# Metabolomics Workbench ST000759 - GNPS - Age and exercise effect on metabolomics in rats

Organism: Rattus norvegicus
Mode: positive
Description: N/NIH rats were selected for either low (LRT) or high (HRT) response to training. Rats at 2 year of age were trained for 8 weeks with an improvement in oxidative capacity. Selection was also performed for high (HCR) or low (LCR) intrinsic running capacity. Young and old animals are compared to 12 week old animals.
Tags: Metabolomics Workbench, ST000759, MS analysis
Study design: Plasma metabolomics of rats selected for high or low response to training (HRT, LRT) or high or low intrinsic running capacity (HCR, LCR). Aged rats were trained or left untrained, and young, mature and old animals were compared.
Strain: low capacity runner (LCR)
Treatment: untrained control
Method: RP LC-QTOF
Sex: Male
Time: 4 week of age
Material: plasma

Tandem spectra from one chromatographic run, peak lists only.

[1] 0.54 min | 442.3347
Product m/z	Relative intensity
59.0508	7.04
117.0918	7.01
175.1335	12.25
231.1942	4.18
233.1714	7.09
405.9529	4.15
407.2777	6.59
425.2384	4.96
425.3123	79.05
442.3390	100.00

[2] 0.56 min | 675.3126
Product m/z	Relative intensity
437.1945	100.00
453.1690	16.98
658.4810	5.04
675.3160	12.43

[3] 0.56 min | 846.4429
Product m/z	Relative intensity
119.0851	13.81
135.0800	5.02
281.1387	10.40
295.1179	3.39
397.2010	3.40
415.2104	100.00
432.2372	44.02
846.4415	18.76

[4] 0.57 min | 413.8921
Product m/z	Relative intensity
88.1146	100.00
133.0670	13.34
163.1131	4.92
280.1320	12.90
353.0478	14.49
354.0310	58.03
396.9333	23.05

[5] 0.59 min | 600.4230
Product m/z	Relative intensity
89.0592	1.27
133.0849	1.65
169.1926	2.43
185.1277	1.32
186.1590	5.04
186.2195	14.03
415.2523	7.17
540.1585	2.37
541.2304	1.35
600.4233	100.00

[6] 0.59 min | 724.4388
Product m/z	Relative intensity
310.2387	12.35
437.1927	100.00
438.1938	7.65
453.1682	16.52
454.1732	13.42
664.3577	4.07
724.4355	23.60

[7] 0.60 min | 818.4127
Product m/z	Relative intensity
119.0853	10.86
281.1383	5.83
387.1812	26.59
404.2057	14.58
415.2121	100.00
432.2385	52.73
818.4136	36.91

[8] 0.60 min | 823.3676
Product m/z	Relative intensity
409.1624	20.07
437.1932	100.00
453.1688	5.42
823.3696	36.30

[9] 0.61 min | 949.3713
Product m/z	Relative intensity
453.1674	100.00
475.1491	3.35
535.1693	29.69
867.3748	5.76
889.3497	11.12
949.3763	34.99

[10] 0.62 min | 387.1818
Product m/z	Relative intensity
105.0696	52.77
121.0637	10.35
175.0136	42.89
227.0476	3.05
231.0789	7.04
267.1203	4.19
275.0681	10.35
331.1303	100.00

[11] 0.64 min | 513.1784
Product m/z	Relative intensity
99.0924	3.97
124.9899	3.37
185.0105	2.95
233.0455	2.42
259.0625	4.10
319.0848	2.78
379.1035	4.34
453.1621	29.98
507.3077	2.62
513.1784	100.00

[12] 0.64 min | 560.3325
Product m/z	Relative intensity
184.0730	25.93
524.3084	8.54
542.3226	100.00
543.3979	7.23
560.3348	52.54

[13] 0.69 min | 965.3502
Product m/z	Relative intensity
453.1687	100.00
491.1218	15.32
551.1429	27.10
551.2061	3.57
551.2788	6.07
867.3881	3.05
905.3237	23.25
965.3453	24.45

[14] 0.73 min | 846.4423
Product m/z	Relative intensity
119.0853	10.56
281.1380	6.50
415.2116	100.00
432.2387	34.99
846.4440	17.09

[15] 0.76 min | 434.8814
Product m/z	Relative intensity
98.9843	23.97
119.0845	6.21
210.9494	18.52
212.9464	6.52
320.9196	7.92
322.9164	27.37
324.9150	8.80
417.2188	15.25
418.2201	7.35
434.8830	100.00

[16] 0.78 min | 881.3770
Product m/z	Relative intensity
453.1663	18.98
467.1832	100.00
881.3823	17.37

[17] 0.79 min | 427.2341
Product m/z	Relative intensity
59.0623	24.38
89.0602	2.34
98.9822	1.10
208.9528	1.46
276.1288	1.22
356.2581	4.51
409.9077	1.12
409.9290	2.23
410.3221	3.72
427.2347	100.00

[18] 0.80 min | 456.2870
Product m/z	Relative intensity
59.0624	2.83
88.1130	63.09
212.9448	2.24
327.2064	1.93
438.8769	5.69
439.3296	6.49
456.2898	100.00

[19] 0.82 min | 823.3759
Product m/z	Relative intensity
407.1801	5.39
408.1840	7.16
409.1685	53.08
437.1944	100.00
438.1954	8.67
439.2031	5.72
453.1685	23.47
454.1711	15.31
455.1686	32.50
823.3771	75.49

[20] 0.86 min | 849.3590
Product m/z	Relative intensity
415.2138	3.81
416.2128	4.91
417.2187	5.55
421.2193	7.15
435.1572	100.00
437.1906	20.86
453.1661	14.60
840.4979	3.16

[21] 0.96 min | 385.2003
Product m/z	Relative intensity
105.0718	5.36
133.0649	100.00
235.1376	4.79
251.1273	43.16
265.1469	15.61
272.2595	8.84
324.9909	4.38
385.2009	23.12

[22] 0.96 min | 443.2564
Product m/z	Relative intensity
59.0624	18.07
119.0847	4.59
120.0893	4.28
263.1317	4.53
264.1293	4.24
322.9915	7.14
339.0042	7.59
382.9880	2.88
398.2072	11.24
443.2540	100.00

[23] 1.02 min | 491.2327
Product m/z	Relative intensity
59.0626	25.07
146.9845	9.14
311.1982	7.60
387.0065	8.48
430.9035	11.18
430.9695	6.71
431.2166	15.66
432.2158	100.00
474.3383	9.38
491.2355	91.06

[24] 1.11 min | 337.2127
Product m/z	Relative intensity
59.0623	74.95
119.0845	2.73
133.0644	14.11
159.1171	2.40
169.0930	3.25
187.1051	3.34
216.9498	2.37
279.0984	3.58
319.1985	8.23
337.2116	100.00

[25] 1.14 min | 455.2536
Product m/z	Relative intensity
59.0632	49.44
119.0836	2.60
318.9243	3.37
335.1444	1.97
401.3392	2.16
437.1741	1.69
455.2531	100.00

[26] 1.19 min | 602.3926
Product m/z	Relative intensity
184.0721	14.58
526.3284	5.88
544.3390	100.00
602.3912	14.59

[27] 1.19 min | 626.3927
Product m/z	Relative intensity
184.0722	10.93
550.3328	5.18
568.3377	100.00
626.3898	12.36

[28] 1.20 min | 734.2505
Product m/z	Relative intensity
616.1769	100.00
674.2294	23.00
734.2505	10.87

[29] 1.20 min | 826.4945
Product m/z	Relative intensity
483.2537	14.83
507.2425	26.61
542.3215	48.56
543.3168	19.45
566.3224	75.73
567.3224	32.45
663.2005	15.45
809.8343	9.60
817.9658	5.79
826.4927	100.00

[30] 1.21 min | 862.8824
Product m/z	Relative intensity
59.0627	4.55
523.2246	7.73
542.3287	11.81
544.3217	3.94
558.2916	5.33
566.3141	12.07
582.3102	5.44
591.3135	4.11
854.4891	4.94
862.8846	100.00

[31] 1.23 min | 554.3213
Product m/z	Relative intensity
184.0711	6.34
211.2036	6.72
371.2322	10.61
413.2685	21.41
483.2445	22.84
496.3314	5.95
503.1958	5.24
507.2502	40.21
542.3204	79.25
554.3230	100.00

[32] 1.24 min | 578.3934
Product m/z	Relative intensity
184.0736	15.37
502.3282	5.56
520.3399	100.00
578.3933	15.73

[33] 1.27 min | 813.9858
Product m/z	Relative intensity
104.1066	3.36
483.2494	27.32
507.2485	13.75
520.3439	3.89
542.3212	100.00
544.3372	7.43
558.2932	3.46
566.3211	51.95
813.9871	50.29

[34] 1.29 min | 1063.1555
Product m/z	Relative intensity
483.2456	0.98
520.3404	2.92
521.3400	0.56
534.3597	0.57
542.3203	2.19
543.3267	1.90
544.3365	1.74
1039.6732	1.94
1040.6763	1.65
1063.1593	100.00

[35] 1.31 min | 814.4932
Product m/z	Relative intensity
483.2481	25.39
484.2490	9.77
507.2465	16.31
520.3361	6.80
542.3209	100.00
543.3232	41.63
544.3378	7.06
566.3209	49.17
567.3245	22.61
814.4849	78.56

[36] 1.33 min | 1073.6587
Product m/z	Relative intensity
483.2473	3.90
520.3376	3.79
542.3213	24.78
543.3273	1.76
544.3374	4.26
558.2964	1.70
566.3219	13.05
1015.6625	2.83
1061.6550	37.57
1073.6438	100.00

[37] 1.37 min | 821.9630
Product m/z	Relative intensity
392.9137	13.68
394.9106	10.99
542.3187	16.26
543.3191	11.15
558.3027	16.13
566.3149	14.47
582.2919	18.18
636.3908	17.52
804.8228	100.00
821.9747	20.59

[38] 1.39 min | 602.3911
Product m/z	Relative intensity
104.1071	3.06
184.0719	10.07
526.3270	5.57
544.3389	100.00
602.3916	11.97

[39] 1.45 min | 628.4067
Product m/z	Relative intensity
184.0724	11.61
496.3407	3.35
552.3469	6.76
568.3648	3.81
570.3550	100.00
628.4103	20.31

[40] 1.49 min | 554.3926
Product m/z	Relative intensity
184.0731	17.40
478.3287	7.46
496.3403	100.00
554.3939	13.48

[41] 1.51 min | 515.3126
Product m/z	Relative intensity
104.1072	6.94
240.1007	1.50
313.2697	2.34
419.2614	1.73
431.1877	3.72
475.2042	1.47
478.2602	2.62
478.3289	10.93
485.7777	4.20
515.3124	100.00

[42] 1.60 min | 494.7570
Product m/z	Relative intensity
88.1140	69.98
184.0728	93.06
229.0054	92.22
431.1929	47.45
432.1987	15.84
435.1694	55.64
464.2826	82.11
477.2083	33.30
478.3450	100.00

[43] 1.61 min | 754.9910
Product m/z	Relative intensity
104.1074	4.80
184.0731	7.32
459.2502	19.32
478.3274	8.56
496.3407	77.39
518.3235	100.00
754.9938	52.69

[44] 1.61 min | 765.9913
Product m/z	Relative intensity
459.2483	26.73
518.3223	100.00
765.9892	23.74

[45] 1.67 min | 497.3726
Product m/z	Relative intensity
86.0976	4.84
104.1081	24.44
105.1112	7.68
125.0000	8.02
184.0737	100.00
185.0768	34.92
314.2783	7.25
420.2602	3.25
479.3344	61.47
495.7649	3.75

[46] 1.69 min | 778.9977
Product m/z	Relative intensity
104.1092	4.56
313.2697	4.31
459.2497	30.86
485.2684	11.55
518.3239	100.00
544.3395	74.90
615.2050	5.49
616.1921	9.34
617.1890	6.79
778.9939	46.04

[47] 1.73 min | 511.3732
Product m/z	Relative intensity
124.9982	4.91
184.0726	100.00
185.0752	30.16
493.3502	13.73

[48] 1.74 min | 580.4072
Product m/z	Relative intensity
184.0725	10.68
504.3427	6.82
522.3556	100.00
580.4089	15.11

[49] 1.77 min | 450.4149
Product m/z	Relative intensity
59.0641	3.69
88.1125	78.32
155.0711	2.72
173.0820	3.45
391.2775	4.32
433.1294	2.73
433.1508	19.53
433.1833	5.45
433.2176	17.07
450.4123	100.00

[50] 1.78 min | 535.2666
Product m/z	Relative intensity
59.0631	20.22
104.1082	12.86
133.0663	8.22
363.1667	15.28
457.2046	9.89
476.2276	21.58
476.2653	11.67
477.1775	9.73
518.2670	38.33
535.2730	100.00

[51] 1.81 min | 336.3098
Product m/z	Relative intensity
89.0609	24.05
133.0848	9.43
151.0967	100.00
301.2894	5.73
319.2860	48.54

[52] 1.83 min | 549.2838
Product m/z	Relative intensity
59.0625	55.64
104.1083	23.67
184.0727	100.00
185.0770	26.12
435.1695	8.20
437.1942	15.71
489.2386	15.09
490.2381	66.58
531.3663	39.73
532.2758	11.94

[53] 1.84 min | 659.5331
Product m/z	Relative intensity
89.0600	12.92
133.0858	29.62
134.0889	7.66
177.1118	18.26
178.1154	6.18
319.1941	8.46
459.2809	68.30
460.2841	100.00
599.4402	5.79
642.4908	19.21

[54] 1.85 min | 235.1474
Product m/z	Relative intensity
57.0714	3.13
179.0997	8.74
189.0663	3.96
190.0754	4.22
204.0993	4.11
205.1019	33.52
218.1066	3.19
219.1193	9.90
220.1236	100.00

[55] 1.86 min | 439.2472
Product m/z	Relative intensity
319.1945	100.00
379.2176	13.46
439.2500	25.22

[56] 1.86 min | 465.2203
Product m/z	Relative intensity
119.0860	6.12
197.0704	9.81
220.1244	36.47
223.1456	6.49
235.1488	100.00
237.1647	27.44
281.1075	5.39
313.1305	7.31
331.1439	50.68
465.2151	35.94

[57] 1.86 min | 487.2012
Product m/z	Relative intensity
157.0728	0.87
219.0557	13.96
353.1303	5.91
487.1990	100.00

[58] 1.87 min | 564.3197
Product m/z	Relative intensity
100.1125	14.94
220.1217	6.41
223.1471	4.99
235.1480	36.33
237.1635	6.73
331.1496	19.15
413.1963	4.28
465.2203	15.39
547.2769	12.24
564.3228	100.00

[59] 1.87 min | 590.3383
Product m/z	Relative intensity
100.1123	4.86
183.0412	5.63
229.0034	22.50
379.1067	4.53
435.1703	100.00
473.2662	8.25
491.2342	19.41
532.3394	20.15
590.3347	98.93

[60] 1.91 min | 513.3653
Product m/z	Relative intensity
104.1077	2.90
184.0732	7.39
185.0738	4.90
186.0775	5.99
457.1519	96.44
495.3578	8.05
513.3637	100.00

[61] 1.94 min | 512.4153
Product m/z	Relative intensity
104.1069	24.54
105.1102	10.07
124.9992	6.90
184.0728	100.00
185.0752	43.46
186.0762	38.41
327.2015	9.22
329.2948	6.04
494.3505	74.18
510.7360	4.09

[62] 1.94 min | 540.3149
Product m/z	Relative intensity
104.1068	10.35
133.0843	4.80
184.0727	6.05
372.9649	10.33
445.2937	5.01
473.2585	15.50
482.3583	100.00
489.2193	7.23
522.3157	4.07
532.3338	29.96

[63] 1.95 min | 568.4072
Product m/z	Relative intensity
184.0731	13.46
492.3444	7.81
510.3560	100.00
568.4085	14.67

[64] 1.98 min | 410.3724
Product m/z	Relative intensity
59.0622	32.71
151.0739	1.93
152.0769	1.54
177.0909	1.81
179.1064	2.07
322.2402	2.46
374.3185	3.30
375.2531	2.63
392.3216	1.69
410.3749	100.00

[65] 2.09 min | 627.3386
Product m/z	Relative intensity
97.0781	25.12
139.1234	5.48
511.2928	3.65
532.2723	0.93
542.3095	2.82
567.0966	0.96
610.2776	4.99
627.3386	100.00

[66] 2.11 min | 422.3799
Product m/z	Relative intensity
133.0829	4.21
195.1242	19.52
239.1498	9.81
255.2296	26.78
295.2029	3.69
362.2221	18.60
377.3271	15.30
405.2738	4.32
405.3690	6.91
422.3810	100.00

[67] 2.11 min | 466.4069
Product m/z	Relative intensity
88.1131	5.29
239.1485	21.15
255.2336	8.40
346.2150	8.29
421.3463	4.83
423.2809	6.63
431.3536	7.40
448.3149	9.75
449.3653	8.09
466.4113	100.00

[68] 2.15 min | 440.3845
Product m/z	Relative intensity
133.0852	9.56
135.0932	7.65
239.1472	16.35
240.0971	9.14
240.1544	28.91
241.1542	33.72
323.2277	10.97
410.2780	11.95
423.3578	50.68
440.3830	100.00

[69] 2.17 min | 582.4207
Product m/z	Relative intensity
184.0728	36.16
506.3632	3.58
524.3717	100.00
582.4233	20.40

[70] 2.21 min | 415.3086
Product m/z	Relative intensity
295.1951	100.00
355.2177	14.09
355.2485	6.08

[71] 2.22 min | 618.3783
Product m/z	Relative intensity
88.1128	21.62
531.2715	1.17
557.4317	0.68
558.4445	2.55
559.1698	1.84
618.3796	100.00

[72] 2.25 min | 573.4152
Product m/z	Relative intensity
104.1060	5.76
317.1783	5.79
368.3233	4.99
453.1849	78.08
513.2507	8.11
514.2934	7.59
546.3417	5.32
554.3358	20.56
562.3267	6.17
573.4147	100.00

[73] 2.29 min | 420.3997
Product m/z	Relative intensity
88.1136	100.00
171.1366	67.14
313.0024	16.96
325.0429	18.68
355.0760	19.96
371.1003	18.16
385.3005	8.95
385.3428	8.50
403.3071	14.60
403.3391	8.07

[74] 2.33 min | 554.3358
Product m/z	Relative intensity
147.0204	6.32
321.0315	23.43
377.0891	56.88
433.1492	33.18
481.1362	9.96
487.2833	12.23
496.3372	7.03
537.1911	100.00
546.3523	11.93
554.3356	44.41

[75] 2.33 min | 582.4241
Product m/z	Relative intensity
184.0728	10.66
506.3608	7.68
524.3708	100.00
582.4244	13.11

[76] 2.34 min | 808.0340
Product m/z	Relative intensity
487.2785	19.43
546.3513	100.00
808.0354	25.34

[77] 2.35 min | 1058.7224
Product m/z	Relative intensity
524.3716	6.33
546.3517	2.99
797.0385	0.81
1047.7327	24.30
1055.3359	0.80
1058.7184	100.00

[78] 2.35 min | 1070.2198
Product m/z	Relative intensity
487.2800	24.57
546.3536	100.00
547.3537	23.86
1070.2186	98.40

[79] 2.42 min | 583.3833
Product m/z	Relative intensity
184.0730	9.00
219.1741	86.18
507.3640	6.88
524.3690	12.96
525.3741	100.00
583.3877	62.65

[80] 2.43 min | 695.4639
Product m/z	Relative intensity
59.0624	25.52
104.1066	8.35
262.0798	3.89
554.3336	100.00
562.3228	5.55
580.5403	7.31
605.1900	6.76
660.4341	4.71
661.1911	3.18
695.4612	49.71

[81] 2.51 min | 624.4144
Product m/z	Relative intensity
59.0637	13.33
88.1134	6.82
184.0757	5.90
507.3500	10.82
520.2755	13.23
525.3842	6.42
562.3195	20.13
564.2038	5.70
607.2485	3.95
624.4148	100.00

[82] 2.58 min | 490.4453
Product m/z	Relative intensity
100.1124	22.78
296.2033	4.71
309.2126	14.03
310.2146	20.90
370.2359	5.91
370.2646	3.26
387.2011	3.59
430.2492	6.49
430.3195	3.25
490.4487	100.00

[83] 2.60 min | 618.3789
Product m/z	Relative intensity
88.1129	32.42
119.0847	1.37
531.2754	5.48
559.1680	1.73
618.3771	100.00

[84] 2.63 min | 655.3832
Product m/z	Relative intensity
525.1805	5.49
526.1831	10.94
581.2427	11.90
582.2447	31.42
637.3059	7.01
638.3074	100.00

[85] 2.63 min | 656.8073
Product m/z	Relative intensity
525.1818	8.38
527.1871	8.40
581.2421	32.96
582.2459	9.50
583.2488	34.77
637.3046	92.38
638.3094	4.90
639.3112	100.00
654.3322	12.42
656.8083	29.79

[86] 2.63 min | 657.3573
Product m/z	Relative intensity
527.1871	3.56
528.1880	4.70
581.2397	8.37
582.2438	6.10
583.2493	10.31
584.2523	31.01
637.3050	19.62
638.3102	18.52
639.3132	4.37
640.3151	100.00

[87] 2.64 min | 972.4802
Product m/z	Relative intensity
581.2430	17.88
637.3055	100.00
654.3326	32.40
972.4826	27.20

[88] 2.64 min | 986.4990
Product m/z	Relative intensity
581.2419	15.82
637.3052	100.00
654.3301	22.77
659.2891	16.82
660.2924	13.78
675.2637	15.88
676.2675	12.44
677.2613	5.38
682.3641	99.27
986.5026	42.72

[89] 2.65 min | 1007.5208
Product m/z	Relative intensity
88.1124	3.82
369.2955	7.65
370.2997	9.10
581.2417	11.17
637.3053	100.00
654.3327	21.50
659.2924	3.45
724.4111	82.18
947.5145	19.64
1007.5173	31.01

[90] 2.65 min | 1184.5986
Product m/z	Relative intensity
397.2003	4.85
531.2746	100.00
548.3005	9.83
637.3046	12.38
654.3300	4.62
1184.6006	52.83

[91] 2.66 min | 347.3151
Product m/z	Relative intensity
98.9836	19.36
139.0012	10.36
151.0982	29.44
174.9951	3.88
176.9967	3.90
200.1162	6.21
269.2935	14.42
287.2401	9.92
330.0033	47.88
347.3121	100.00

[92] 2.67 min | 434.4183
Product m/z	Relative intensity
88.1130	100.00
165.0725	3.22
399.3245	3.76
417.2260	6.40
434.4208	85.50

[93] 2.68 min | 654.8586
Product m/z	Relative intensity
337.0236	4.36
393.0850	4.04
525.1808	14.60
581.2437	49.54
582.2460	12.05
637.3057	100.00
638.3104	37.06

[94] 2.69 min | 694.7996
Product m/z	Relative intensity
59.0626	8.95
525.1737	10.76
579.5329	100.00
581.2418	34.06
637.3002	20.53
637.3239	6.67
656.2796	17.29
686.2725	14.49
686.2979	16.14
694.7920	22.53

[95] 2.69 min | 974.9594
Product m/z	Relative intensity
525.1705	3.87
581.2434	16.33
637.3029	100.00
638.2980	5.12
638.3205	3.41
639.3034	4.05
654.3246	19.06
659.2858	78.91
966.4339	3.63
974.9542	97.02

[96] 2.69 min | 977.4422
Product m/z	Relative intensity
341.2500	4.15
341.2741	6.41
659.2864	92.77
675.2844	4.10
696.3948	4.31
974.2689	3.83
977.4393	100.00

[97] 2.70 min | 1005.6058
Product m/z	Relative intensity
369.2969	100.00
675.2620	7.04
724.3950	4.39
735.2725	4.95
945.5104	32.08
1005.5959	36.25

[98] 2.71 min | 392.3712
Product m/z	Relative intensity
71.0872	5.74
149.0230	100.00
150.0261	60.74
151.0949	5.96
167.0335	11.39
168.0323	5.96
262.1554	4.09
271.9441	6.69
280.1639	10.49
392.3754	53.32

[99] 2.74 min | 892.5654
Product m/z	Relative intensity
133.0870	4.56
256.2633	53.91
362.2104	8.48
531.2772	9.34
553.2584	4.53
875.5253	16.19
884.0121	4.52
884.0259	4.37
884.0543	11.74
892.5526	100.00

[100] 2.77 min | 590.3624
Product m/z	Relative intensity
59.0627	93.20
60.0650	7.89
119.0854	24.84
133.0657	5.15
263.1279	9.73
307.1170	3.85
397.1998	12.13
411.1776	5.75
531.2731	100.00
